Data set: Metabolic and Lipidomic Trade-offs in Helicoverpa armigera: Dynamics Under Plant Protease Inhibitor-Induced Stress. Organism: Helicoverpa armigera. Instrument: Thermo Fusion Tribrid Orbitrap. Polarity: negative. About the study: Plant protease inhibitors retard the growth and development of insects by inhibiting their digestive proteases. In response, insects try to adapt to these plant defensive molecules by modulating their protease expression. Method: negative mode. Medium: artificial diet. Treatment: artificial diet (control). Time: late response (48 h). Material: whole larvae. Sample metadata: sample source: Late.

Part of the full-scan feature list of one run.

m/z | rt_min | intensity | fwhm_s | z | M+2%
444.8909 | 6.47 | 4.0e4 | 69 | - | -
625.3878 | 6.47 | 2.8e4 | 14 | 1 | 33
436.8769 | 6.47 | 2.6e4 | 66 | - | -
475.3388 | 6.47 | 2.6e4 | 12 | 1 | -
567.2610 | 6.47 | 2.3e4 | 18 | 1 | -
703.4041 | 6.47 | 1.9e4 | 14 | 1 | -
499.2563 | 6.47 | 1.0e4 | 12 | - | -
483.2786 | 6.47 | 9.7e3 | 18 | - | -
512.8781 | 6.50 | 3.9e4 | 64 | - | -
580.8656 | 6.50 | 3.5e4 | 64 | - | -
428.3169 | 6.50 | 2.9e4 | 16 | 1 | -
587.3601 | 6.50 | 2.8e4 | 11 | 1 | -
928.8351 | 6.50 | 1.2e4 | 27 | - | -
706.8122 | 6.50 | 1.2e4 | 59 | - | -
579.8725 | 6.50 | 1.1e4 | 43 | - | -
506.8613 | 6.50 | 1.0e4 | 57 | - | -
469.9128 | 6.53 | 2.7e4 | 53 | - | -
786.8433 | 6.53 | 2.5e4 | 35 | - | -
341.3059 | 6.53 | 1.8e4 | 16 | - | -
574.8488 | 6.53 | 9.8e3 | 50 | - | -
502.8495 | 6.56 | 1.8e4 | 46 | - | -
364.8775 | 6.56 | 1.7e4 | 51 | - | -
634.8903 | 6.56 | 1.2e4 | 44 | - | -
734.8295 | 6.56 | 1.1e4 | 50 | - | -
876.8214 | 6.56 | 1.0e4 | 14 | - | -
644.8515 | 6.56 | 1.0e4 | 57 | - | -
669.2809 | 6.59 | 7.9e4 | 14 | 1 | -
376.9035 | 6.59 | 3.3e4 | 75 | - | -
432.8650 | 6.59 | 2.2e4 | 51 | - | -
526.8558 | 6.59 | 2.0e4 | 73 | - | -
655.3612 | 6.59 | 2.0e4 | 12 | 1 | -
708.8271 | 6.59 | 1.9e4 | 39 | - | -
850.8187 | 6.59 | 1.7e4 | 35 | - | -
662.8292 | 6.59 | 1.5e4 | 43 | - | -
730.8170 | 6.59 | 1.3e4 | 53 | - | -
327.2903 | 6.59 | 1.2e4 | 43 | - | -
366.8746 | 6.59 | 1.2e4 | 48 | - | -
725.8762 | 6.59 | 1.1e4 | 53 | - | -
784.8282 | 6.59 | 1.1e4 | 32 | - | -
631.3998 | 6.59 | 9.8e3 | 12 | - | -
604.3639 | 6.62 | 9.4e4 | 16 | 1 | -
646.8565 | 6.62 | 6.8e4 | 59 | 1 | 35
541.3681 | 6.62 | 6.1e4 | 14 | 1 | -
718.8558 | 6.62 | 3.5e4 | 57 | 1 | -
504.8644 | 6.62 | 3.1e4 | 51 | - | -
782.8314 | 6.62 | 3.0e4 | 39 | - | -
589.9011 | 6.62 | 2.9e4 | 144 | 1 | -
572.8519 | 6.62 | 2.9e4 | 46 | - | -
537.9004 | 6.62 | 2.5e4 | 48 | - | -
401.9253 | 6.62 | 2.4e4 | 55 | - | -
368.3169 | 6.62 | 2.1e4 | 16 | - | -
362.2831 | 6.62 | 1.8e4 | 14 | - | -
605.8881 | 6.62 | 1.7e4 | 44 | - | -
704.8154 | 6.62 | 1.7e4 | 46 | - | -
372.3118 | 6.62 | 1.5e4 | 12 | - | -
265.9506 | 6.62 | 1.3e4 | 69 | - | -
496.9491 | 6.62 | 1.1e4 | 48 | - | -
370.8865 | 6.62 | 9.6e3 | 64 | - | -
699.3567 | 6.62 | 9.6e3 | 16 | - | -
714.8440 | 6.65 | 5.1e4 | 53 | - | -
619.4217 | 6.65 | 4.7e4 | 20 | 1 | -
792.8601 | 6.65 | 4.0e4 | 52 | - | -
308.9161 | 6.65 | 3.0e4 | 73 | - | -
568.8403 | 6.65 | 2.5e4 | 46 | - | -
640.8395 | 6.65 | 2.4e4 | 43 | - | -
333.9379 | 6.65 | 2.3e4 | 69 | - | -
860.8476 | 6.65 | 2.2e4 | 30 | - | -
570.8368 | 6.65 | 1.6e4 | 57 | - | -
716.8405 | 6.65 | 1.6e4 | 55 | - | -
638.8242 | 6.65 | 1.5e4 | 41 | - | -
772.8027 | 6.65 | 1.4e4 | 32 | - | -
854.8308 | 6.65 | 1.3e4 | 27 | - | -
918.8060 | 6.65 | 1.0e4 | 21 | - | -
636.8280 | 6.68 | 2.0e4 | 46 | - | -
776.8145 | 6.68 | 1.2e4 | 34 | - | -
673.8758 | 6.68 | 1.0e4 | 35 | - | -
596.3935 | 6.71 | 4.6e4 | 12 | 1 | -
500.8525 | 6.71 | 2.9e4 | 50 | - | -
458.8686 | 6.71 | 1.8e4 | 73 | - | -
434.8621 | 6.71 | 1.4e4 | 57 | - | -
298.8872 | 6.71 | 1.1e4 | 64 | - | -
858.5506 | 6.74 | 1.5e4 | 34 | 1 | -
367.9063 | 6.74 | 1.4e4 | 59 | - | -
637.4327 | 6.77 | 4.8e4 | 16 | 1 | -
873.2293 | 6.77 | 3.7e4 | 20 | 1 | -
523.2630 | 6.77 | 3.4e4 | 12 | 1 | 30
550.2820 | 6.77 | 3.2e4 | 9 | 1 | -
941.2164 | 6.77 | 2.7e4 | 20 | 1 | -
659.2383 | 6.77 | 2.5e4 | 11 | 1 | -
1009.2039 | 6.77 | 2.2e4 | 11 | - | -
591.2509 | 6.77 | 1.9e4 | 11 | - | -
863.2008 | 6.77 | 1.5e4 | 18 | - | -
795.2130 | 6.77 | 1.4e4 | 14 | 1 | -
1077.1915 | 6.77 | 1.3e4 | 9 | - | -
931.1884 | 6.77 | 1.2e4 | 16 | - | -
731.2376 | 6.77 | 1.1e4 | 11 | - | -
360.9741 | 6.77 | 1.0e4 | 48 | - | -
737.2544 | 6.80 | 6.8e4 | 21 | 1 | -
805.2420 | 6.80 | 5.2e4 | 14 | 1 | -
727.2256 | 6.80 | 1.7e4 | 11 | - | -
